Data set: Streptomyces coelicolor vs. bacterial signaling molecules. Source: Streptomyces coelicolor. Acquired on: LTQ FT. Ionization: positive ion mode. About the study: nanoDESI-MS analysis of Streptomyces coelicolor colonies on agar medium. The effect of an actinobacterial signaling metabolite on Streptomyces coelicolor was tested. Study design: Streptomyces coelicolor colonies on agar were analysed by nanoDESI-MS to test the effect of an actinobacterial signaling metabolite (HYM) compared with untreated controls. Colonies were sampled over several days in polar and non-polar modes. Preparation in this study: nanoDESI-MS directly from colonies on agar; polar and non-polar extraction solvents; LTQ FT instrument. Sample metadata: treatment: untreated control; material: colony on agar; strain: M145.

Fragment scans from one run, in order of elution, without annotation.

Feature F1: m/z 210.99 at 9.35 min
peaks = {192.06: 1.00, 109.97: 0.71, 193.03: 0.20, 110.94: 0.06, 97.90: 0.05, 182.06: 0.05, 149.94: 0.04, 94.86: 0.03, 123.98: 0.03, 140.00: 0.03}

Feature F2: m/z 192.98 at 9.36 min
peaks = {173.98: 1.00, 163.97: 0.69, 149.99: 0.32, 175.00: 0.21, 99.90: 0.11, 164.98: 0.10, 81.88: 0.08, 182.97: 0.06, 150.97: 0.05, 144.93: 0.04, 148.04: 0.04, 146.00: 0.03}

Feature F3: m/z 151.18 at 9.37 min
peaks = {132.86: 1.00, 103.90: 0.34, 109.84: 0.20, 131.97: 0.16, 127.85: 0.07, 138.91: 0.06, 133.86: 0.06, 129.93: 0.05, 80.82: 0.03}

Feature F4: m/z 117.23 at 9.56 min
peaks = {57.79: 1.00, 58.82: 0.70, 71.89: 0.55, 69.86: 0.49, 98.92: 0.03, 70.84: 0.03}

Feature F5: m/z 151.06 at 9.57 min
peaks = {132.83: 1.00, 103.85: 0.32, 109.90: 0.14, 131.93: 0.11, 127.84: 0.05, 138.93: 0.04, 133.86: 0.04, 129.93: 0.03}

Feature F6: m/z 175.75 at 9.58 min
peaks = {156.97: 1.00, 158.02: 0.62, 59.84: 0.40, 158.97: 0.34, 115.91: 0.29, 130.01: 0.20, 148.00: 0.09, 166.49: 0.04, 128.90: 0.04, 133.89: 0.04}

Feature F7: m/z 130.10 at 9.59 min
peaks = {69.84: 1.00, 111.92: 0.33, 83.93: 0.27, 59.94: 0.13, 87.91: 0.12, 111.02: 0.08, 112.92: 0.05, 70.93: 0.05, 101.96: 0.04}

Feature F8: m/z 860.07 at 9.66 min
peaks = {392.31: 1.00, 393.32: 0.24, 619.45: 0.16, 679.18: 0.13, 394.52: 0.10, 841.34: 0.07, 680.09: 0.07, 760.37: 0.06, 842.37: 0.05, 763.44: 0.05, 786.77: 0.05, 831.91: 0.05, 408.26: 0.05, 843.41: 0.04, 713.36: 0.04, 840.50: 0.04, 424.31: 0.04, 621.22: 0.04}

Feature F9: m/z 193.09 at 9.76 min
peaks = {173.99: 1.00, 164.00: 0.66, 149.99: 0.34, 174.94: 0.21, 99.91: 0.11, 81.89: 0.10, 165.12: 0.07, 183.01: 0.05, 150.99: 0.04, 146.03: 0.04, 176.00: 0.04, 145.01: 0.04, 148.02: 0.03}

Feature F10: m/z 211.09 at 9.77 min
peaks = {192.05: 1.00, 109.98: 0.75, 193.04: 0.20, 110.97: 0.05, 182.04: 0.05, 97.92: 0.05, 149.88: 0.05, 183.04: 0.04, 137.97: 0.04, 123.99: 0.04, 140.07: 0.03, 164.01: 0.03}

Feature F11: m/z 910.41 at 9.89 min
peaks = {892.19: 1.00, 893.07: 0.58, 891.40: 0.37, 890.75: 0.29, 568.16: 0.29, 639.92: 0.18, 729.20: 0.17, 779.05: 0.17, 787.09: 0.16, 890.13: 0.15, 835.89: 0.14, 828.54: 0.14, 893.75: 0.14, 738.92: 0.14, 820.05: 0.13, 819.53: 0.13, 894.47: 0.13, 777.55: 0.12}

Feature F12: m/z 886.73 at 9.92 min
peaks = {739.12: 1.00, 869.03: 0.36, 740.14: 0.23, 868.29: 0.20, 516.99: 0.17, 869.72: 0.16, 843.25: 0.15, 867.58: 0.13, 867.00: 0.12, 399.08: 0.11, 813.10: 0.09, 812.26: 0.09, 543.28: 0.08, 617.96: 0.07, 786.36: 0.06, 842.08: 0.05, 715.81: 0.05, 754.09: 0.05}

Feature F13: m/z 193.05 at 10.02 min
peaks = {173.96: 1.00, 164.02: 0.64, 149.96: 0.37, 174.95: 0.19, 99.94: 0.11, 81.86: 0.10, 165.01: 0.08, 147.94: 0.05, 151.02: 0.05, 182.99: 0.04, 145.00: 0.04, 175.97: 0.04, 145.95: 0.03, 183.53: 0.03}

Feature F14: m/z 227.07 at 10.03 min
peaks = {209.09: 1.00, 208.08: 0.43, 210.01: 0.13}

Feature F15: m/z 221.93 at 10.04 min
peaks = {203.06: 1.00, 103.90: 0.63, 203.98: 0.54, 174.95: 0.31, 129.00: 0.21, 175.96: 0.12, 186.11: 0.09, 178.09: 0.09, 205.00: 0.08, 212.66: 0.06, 177.14: 0.06, 104.94: 0.05, 213.17: 0.05, 200.36: 0.05, 210.07: 0.05, 136.07: 0.05, 163.06: 0.05, 133.97: 0.04}

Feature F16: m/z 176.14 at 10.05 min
peaks = {129.91: 1.00, 157.98: 0.70, 158.94: 0.15, 133.99: 0.09, 130.97: 0.07, 111.09: 0.05, 153.64: 0.05, 147.71: 0.04}

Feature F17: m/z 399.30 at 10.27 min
peaks = {250.00: 1.00, 298.03: 0.44, 382.16: 0.11, 381.22: 0.09, 380.23: 0.08, 267.00: 0.04, 264.06: 0.04}

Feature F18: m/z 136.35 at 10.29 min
peaks = {94.91: 1.00, 123.97: 0.66, 80.96: 0.62, 118.95: 0.54, 107.00: 0.22, 108.94: 0.22, 124.51: 0.19, 90.96: 0.18, 107.96: 0.13, 120.01: 0.09, 117.90: 0.08, 132.78: 0.06, 114.96: 0.06, 89.86: 0.06, 133.41: 0.05, 93.00: 0.03}

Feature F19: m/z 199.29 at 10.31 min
peaks = {154.05: 1.00, 180.97: 0.80, 191.08: 0.48, 183.13: 0.40, 170.00: 0.37, 182.03: 0.28, 155.16: 0.19, 138.01: 0.08, 179.91: 0.08}
